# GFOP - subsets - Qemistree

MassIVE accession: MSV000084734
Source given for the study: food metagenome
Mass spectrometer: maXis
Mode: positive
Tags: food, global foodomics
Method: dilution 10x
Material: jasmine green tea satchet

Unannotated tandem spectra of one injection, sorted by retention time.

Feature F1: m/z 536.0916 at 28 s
No.	mass	relative abundance
1	419.049	6
2	401.040	20
3	383.030	14
4	364.052	15
5	361.041	6
6	317.047	5
7	249.028	5
8	195.085	33
9	154.019	11
10	153.017	100

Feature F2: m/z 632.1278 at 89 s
No.	mass	relative abundance
1	531.073	4
2	513.070	6
3	393.049	5
4	381.049	4
5	375.040	5
6	364.048	3
7	363.039	18
8	347.073	3
9	346.034	3
10	345.026	10
11	344.064	2
12	335.060	9
13	330.066	12
14	329.063	79
15	326.052	10
16	319.011	2
17	308.085	8
18	307.081	54
19	289.070	9
20	254.035	3
21	243.021	3
22	206.998	3
23	181.048	13
24	169.050	8
25	163.039	2
26	151.038	9
27	140.042	8
28	139.038	100

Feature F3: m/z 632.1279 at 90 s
No.	mass	relative abundance
1	531.081	4
2	514.079	2
3	513.073	5
4	393.047	4
5	381.053	5
6	375.035	5
7	363.038	14
8	347.068	2
9	346.032	2
10	345.027	10
11	344.064	4
12	335.059	16
13	330.066	11
14	329.062	84
15	326.056	7
16	308.084	9
17	307.080	61
18	289.068	11
19	263.037	2
20	243.017	2
21	205.048	4
22	181.047	9
23	169.048	9
24	163.037	5
25	151.038	8
26	140.041	8
27	139.038	100
28	127.038	2

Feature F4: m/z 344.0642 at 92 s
No.	mass	relative abundance
1	301.038	3
2	261.027	4
3	243.017	11
4	239.022	7
5	237.005	4
6	225.008	7
7	221.009	7
8	218.990	3
9	206.997	12
10	194.998	5
11	188.979	4
12	180.979	5
13	179.000	4
14	176.985	7
15	162.965	4
16	160.989	6
17	147.044	8
18	140.040	8
19	139.037	100
20	134.975	6
21	111.043	4

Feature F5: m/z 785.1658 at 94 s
No.	mass	relative abundance
1	652.105	5
2	651.105	16
3	532.091	5
4	531.077	22
5	525.072	5
6	514.074	11
7	513.073	24
8	483.060	6
9	479.082	6
10	477.101	5
11	393.044	16
12	387.037	5
13	381.046	11
14	375.042	16
15	363.038	31
16	345.024	20
17	344.065	23
18	335.058	65
19	326.053	42
20	308.083	9
21	307.080	43
22	289.070	14
23	263.039	10
24	181.047	9
25	169.046	6
26	151.036	5
27	140.042	5
28	139.038	100

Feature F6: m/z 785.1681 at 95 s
No.	mass	relative abundance
1	651.100	11
2	532.088	8
3	531.083	17
4	514.074	11
5	513.069	30
6	501.071	8
7	483.058	8
8	393.051	8
9	381.048	6
10	375.040	12
11	364.035	6
12	363.039	26
13	345.029	23
14	344.066	16
15	336.060	10
16	335.059	56
17	326.054	53
18	317.048	11
19	308.085	9
20	307.081	63
21	289.072	19
22	251.034	7
23	181.050	6
24	169.048	7
25	163.038	5
26	151.038	6
27	140.040	7
28	139.038	100

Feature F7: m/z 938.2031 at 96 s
No.	mass	relative abundance
1	652.105	2
2	651.103	5
3	531.080	6
4	514.071	2
5	513.068	7
6	483.059	2
7	480.097	2
8	479.090	8
9	470.086	2
10	395.065	2
11	363.039	2
12	347.073	2
13	344.063	4
14	336.060	2
15	335.059	11
16	331.066	2
17	330.066	12
18	329.062	100
19	326.053	11
20	317.049	1
21	309.085	2
22	308.081	9
23	307.080	58
24	289.071	4
25	181.049	3
26	169.047	2
27	151.037	2
28	139.038	21

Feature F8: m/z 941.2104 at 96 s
No.	mass	relative abundance
1	652.109	2
2	651.104	3
3	636.138	1
4	635.135	2
5	532.082	1
6	531.080	5
7	513.071	5
8	501.068	1
9	483.057	1
10	479.090	6
11	375.033	1
12	363.040	3
13	347.071	2
14	345.025	1
15	344.062	3
16	336.060	1
17	335.058	11
18	331.066	3
19	330.064	16
20	329.062	100
21	326.056	10
22	308.083	6
23	307.080	19
24	289.070	3
25	181.047	1
26	169.048	1
27	140.040	2
28	139.038	15

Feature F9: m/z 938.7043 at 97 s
No.	mass	relative abundance
1	652.105	3
2	651.098	4
3	635.130	2
4	531.078	4
5	513.071	6
6	483.066	1
7	479.094	7
8	375.041	2
9	363.038	2
10	347.074	2
11	345.026	2
12	344.066	4
13	336.062	1
14	335.059	7
15	331.066	1
16	330.066	13
17	329.062	100
18	326.054	10
19	317.051	1
20	309.087	1
21	308.083	6
22	307.081	58
23	289.066	5
24	181.049	2
25	169.047	2
26	151.037	1
27	140.040	3
28	139.037	18

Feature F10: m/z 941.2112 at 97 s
No.	mass	relative abundance
1	669.118	1
2	651.105	3
3	532.086	1
4	531.078	4
5	513.071	4
6	502.073	1
7	499.079	1
8	480.090	2
9	479.094	4
10	375.034	2
11	363.036	2
12	347.072	3
13	345.021	1
14	344.064	3
15	335.057	6
16	331.067	2
17	330.067	18
18	329.063	100
19	326.055	6
20	308.084	6
21	307.081	19
22	289.069	1
23	181.049	1
24	151.038	2
25	140.042	2
26	139.037	11

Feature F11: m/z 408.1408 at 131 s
No.	mass	relative abundance
1	320.106	28
2	287.067	7
3	269.055	7
4	251.045	8
5	241.076	41
6	237.030	4
7	235.079	6
8	233.072	3
9	233.033	4
10	232.071	100
11	225.061	4
12	223.066	42
13	219.014	3
14	217.069	71
15	214.059	20
16	210.073	6
17	204.061	14
18	201.070	9
19	195.083	12
20	195.057	10
21	194.079	12
22	175.051	5
23	166.043	17
24	157.040	5
25	149.083	4
26	144.036	11
27	138.063	3
28	135.032	4

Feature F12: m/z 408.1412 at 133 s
No.	mass	relative abundance
1	320.107	25
2	311.100	4
3	269.055	11
4	255.037	6
5	251.045	8
6	241.076	46
7	237.031	4
8	235.077	6
9	233.071	5
10	232.071	100
11	223.066	48
12	218.070	4
13	217.069	70
14	214.061	20
15	210.076	6
16	204.061	12
17	201.071	6
18	195.086	10
19	195.056	10
20	194.079	9
21	187.043	4
22	175.048	4
23	166.044	20
24	157.039	8
25	149.078	3
26	144.036	7
27	138.065	6
28	135.031	5

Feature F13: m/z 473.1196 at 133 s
No.	mass	relative abundance
1	315.061	56
2	301.074	3
3	298.054	15
4	297.050	100
5	295.034	3
6	280.044	4
7	279.040	59
8	269.059	5
9	223.064	3
10	195.087	11
11	84.959	45

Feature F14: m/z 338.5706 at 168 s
No.	mass	relative abundance
1	148.046	10
2	147.042	100
3	120.052	4
4	119.048	11

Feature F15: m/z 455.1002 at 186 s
No.	mass	relative abundance
1	365.054	10
2	348.043	4
3	347.043	28
4	343.047	7
5	329.035	23
6	319.063	3
7	317.034	5
8	310.062	5
9	291.087	3
10	285.043	4
11	273.075	6
12	243.039	3
13	234.037	3
14	227.022	11
15	225.007	4
16	221.006	3
17	209.012	7
18	207.063	3
19	206.995	3
20	197.010	6
21	191.000	9
22	179.001	8
23	160.990	7
24	151.036	3
25	147.040	2
26	140.041	14
27	139.038	100
28	123.042	10

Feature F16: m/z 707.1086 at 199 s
No.	mass	relative abundance
1	685.073	10
2	667.069	6
3	644.004	15
4	533.060	6
5	515.047	16
6	497.037	15
7	389.015	6
8	383.038	6
9	381.048	6
10	377.017	12
11	365.022	5
12	363.037	7
13	359.005	10
14	347.010	6
15	346.029	5
16	345.029	31
17	327.018	17
18	290.075	6
19	289.070	60
20	249.109	8
21	226.983	5
22	205.053	8
23	163.039	11
24	153.022	12
25	151.036	11
26	140.042	13
27	139.038	100

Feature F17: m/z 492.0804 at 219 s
No.	mass	relative abundance
1	489.099	4
2	363.040	7
3	345.025	10
4	327.017	5
5	317.100	7
6	289.070	17
7	241.002	5
8	205.050	7
9	177.050	4
10	167.031	21
11	165.056	8
12	163.037	10
13	151.037	11
14	140.041	6
15	139.037	100
16	123.044	3

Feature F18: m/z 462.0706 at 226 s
No.	mass	relative abundance
1	365.011	4
2	347.044	7
3	347.003	6
4	329.033	12
5	328.999	4
6	320.047	9
7	319.044	100
8	311.018	5
9	303.050	30
10	273.074	14
11	263.004	5
12	244.998	6
13	241.067	4
14	226.985	18
15	221.011	5
16	208.975	12
17	203.002	4
18	190.965	9
19	177.054	4
20	163.039	6
21	153.016	12
22	151.037	6
23	147.043	4
24	140.042	5
25	139.037	45
26	124.047	4
27	123.043	62
28	85.029	5

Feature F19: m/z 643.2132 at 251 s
No.	mass	relative abundance
1	469.111	24
2	318.106	13
3	317.101	60
4	299.090	26
5	243.134	5
6	195.087	5
7	178.055	5
8	177.054	40
9	176.108	7
10	175.107	100
11	166.055	4
12	165.053	74
13	158.080	34
14	153.018	12
15	150.062	5
16	149.059	60
17	147.041	6
18	139.037	4
19	130.047	6
20	129.101	9
21	123.043	83

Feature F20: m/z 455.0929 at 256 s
No.	mass	relative abundance
1	343.012	6
2	309.039	7
3	191.033	7
4	164.039	4
5	163.039	27
6	140.041	11
7	139.038	100
8	124.047	6
9	123.044	31

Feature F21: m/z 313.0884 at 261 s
No.	mass	relative abundance
1	313.085	8
2	311.078	21
3	245.100	22
4	230.080	5
5	218.021	9
6	173.056	10
7	157.080	6
8	156.075	100
9	156.008	40
10	155.067	8
11	154.059	14
12	153.017	5
13	149.056	5
14	127.050	6
15	108.044	18
16	92.049	9

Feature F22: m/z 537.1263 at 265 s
No.	mass	relative abundance
1	505.058	4
2	464.098	15
3	419.027	11
4	401.013	4
5	398.074	8
6	395.026	14
7	389.066	9
8	378.016	4
9	377.016	24
10	365.058	7
11	359.007	14
12	347.057	10
13	340.998	7
14	329.054	6
15	313.075	10
16	303.050	16
17	297.110	4
18	273.033	4
19	261.030	4
20	243.016	6
21	225.007	4
22	219.102	4
23	203.017	5
24	158.997	5
25	148.045	9
26	147.043	100
27	137.058	8
28	85.029	6

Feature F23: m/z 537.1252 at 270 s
No.	mass	relative abundance
1	492.117	6
2	491.104	18
3	377.025	4
4	365.075	19
5	361.021	4
6	347.059	9
7	329.054	11
8	328.085	4
9	319.076	4
10	291.041	5
11	287.056	9
12	257.033	4
13	237.031	5
14	227.024	4
15	221.014	4
16	219.017	12
17	201.006	13
18	185.017	5
19	166.998	4
20	148.046	11
21	147.043	100
22	119.047	8

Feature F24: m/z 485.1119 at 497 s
No.	mass	relative abundance
1	485.113	100
2	301.064	6

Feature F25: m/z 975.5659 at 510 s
No.	mass	relative abundance
1	975.564	100
2	697.335	4
3	681.350	6
4	575.507	6
5	307.285	3
6	306.280	6

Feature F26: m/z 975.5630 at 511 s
No.	mass	relative abundance
1	975.564	100
2	697.337	5
3	306.278	13

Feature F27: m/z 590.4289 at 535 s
No.	mass	relative abundance
1	588.550	34
2	587.549	68
3	534.255	20
4	533.257	100
5	492.258	7
6	461.230	7
7	460.225	11
8	313.199	9

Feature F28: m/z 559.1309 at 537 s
No.	mass	relative abundance
1	559.132	100
2	358.065	2
3	357.067	4
4	301.064	3
5	225.059	3

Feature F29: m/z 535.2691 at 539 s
No.	mass	relative abundance
1	535.270	100
2	508.280	6
3	507.276	13
4	506.234	4
5	447.218	11
6	433.203	5
7	355.068	8
8	285.009	5
9	282.283	8

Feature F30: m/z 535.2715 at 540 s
No.	mass	relative abundance
1	535.271	100
2	508.281	5
3	507.276	12
4	448.224	5
5	447.210	7
6	282.276	6

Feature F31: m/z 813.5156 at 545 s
No.	mass	relative abundance
1	813.514	100
2	536.297	2
3	535.286	8
4	520.296	2
5	519.292	9
6	335.254	1
7	259.198	1
8	243.079	1
9	184.073	2
10	127.039	1

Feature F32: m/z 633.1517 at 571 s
No.	mass	relative abundance
1	633.151	100
2	361.022	2
3	360.026	2
4	359.039	2
5	358.068	2
6	357.065	8
7	356.072	5
8	355.065	3
9	300.063	2
10	285.009	2
11	225.060	4
12	223.062	4

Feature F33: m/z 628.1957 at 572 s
No.	mass	relative abundance
1	625.039	7
2	430.091	7
3	429.093	12
4	372.092	7
5	371.101	20
6	359.027	16
7	357.067	18
8	356.068	26
9	355.069	100
10	342.016	8
11	341.014	10
12	301.055	7
13	300.062	10
14	299.059	36
15	297.083	12
16	286.011	9
17	285.009	28
18	283.048	7
19	281.050	20
20	266.998	10
21	226.042	7
22	225.045	25
23	224.064	15
24	223.064	50
25	207.030	11
26	167.058	9
27	149.044	8
28	73.049	7

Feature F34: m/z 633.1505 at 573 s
No.	mass	relative abundance
1	633.150	100
2	357.063	7
3	355.074	8
4	184.887	5

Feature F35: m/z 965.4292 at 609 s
No.	mass	relative abundance
1	800.520	4
2	799.523	14
3	798.523	43
4	797.519	100
5	520.308	1
6	519.291	6
7	195.087	6

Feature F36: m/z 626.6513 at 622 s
No.	mass	relative abundance
1	625.031	12
2	624.034	69
3	623.032	100
4	622.029	4
5	559.020	6
6	542.014	4
7	541.007	11
8	539.999	4
9	477.994	5
10	476.987	7
11	456.977	5
12	393.973	5
13	191.899	5
14	190.899	11

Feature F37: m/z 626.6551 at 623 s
No.	mass	relative abundance
1	625.034	7
2	624.036	71
3	623.032	100
4	622.033	5
5	559.023	6
6	541.053	5
7	541.009	16
8	478.985	8
9	478.006	4
10	476.992	4
11	417.962	4
12	416.964	4
13	190.902	10
14	184.886	4

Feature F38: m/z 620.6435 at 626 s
No.	mass	relative abundance
1	602.017	3
2	558.015	39
3	541.010	10
4	540.005	100
5	495.997	3
6	494.005	4
7	478.991	7
8	477.988	40
9	475.994	20
10	457.983	8
11	455.988	18
12	416.961	3
13	415.973	19
14	413.977	14
15	411.982	4
16	395.963	4
17	393.969	22
18	373.964	4
19	371.967	3
20	353.956	4
21	351.959	10
22	349.958	3
23	333.951	3
24	331.951	12
25	329.956	3
26	291.936	4
27	289.941	6
28	269.935	3

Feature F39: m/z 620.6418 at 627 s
No.	mass	relative abundance
1	559.020	3
2	558.017	39
3	541.005	10
4	540.005	100
5	477.989	41
6	476.992	3
7	475.995	22
8	457.983	7
9	455.984	17
10	416.965	3
11	415.971	13
12	413.976	13
13	395.967	2
14	393.968	15
15	391.972	2
16	373.963	4
17	353.953	3
18	352.945	3
19	351.959	6
20	333.946	4
21	331.954	7
22	292.926	3
23	291.935	3
24	290.926	3
25	287.946	2
26	284.810	3
27	274.929	4
28	125.990	3

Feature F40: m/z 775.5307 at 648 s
No.	mass	relative abundance
1	775.533	100
2	520.291	4
3	519.296	12
4	497.309	9
5	190.898	3

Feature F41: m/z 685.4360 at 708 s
No.	mass	relative abundance
1	685.436	100
2	216.922	1

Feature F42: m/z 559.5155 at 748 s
No.	mass	relative abundance
1	559.517	100
2	322.974	4
3	226.949	4
4	216.921	6
5	158.963	12
6	90.974	4

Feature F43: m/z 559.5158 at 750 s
No.	mass	relative abundance
1	559.516	100
2	216.922	5
3	158.963	11
4	90.975	5

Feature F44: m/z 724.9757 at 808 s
No.	mass	relative abundance
1	724.980	4
2	713.960	10
3	712.963	5
4	711.953	24
5	703.963	42
6	702.967	20
7	701.963	100
8	683.953	5
9	681.956	11
10	637.941	3
11	622.027	7
12	599.925	3
13	582.015	12
14	195.087	3
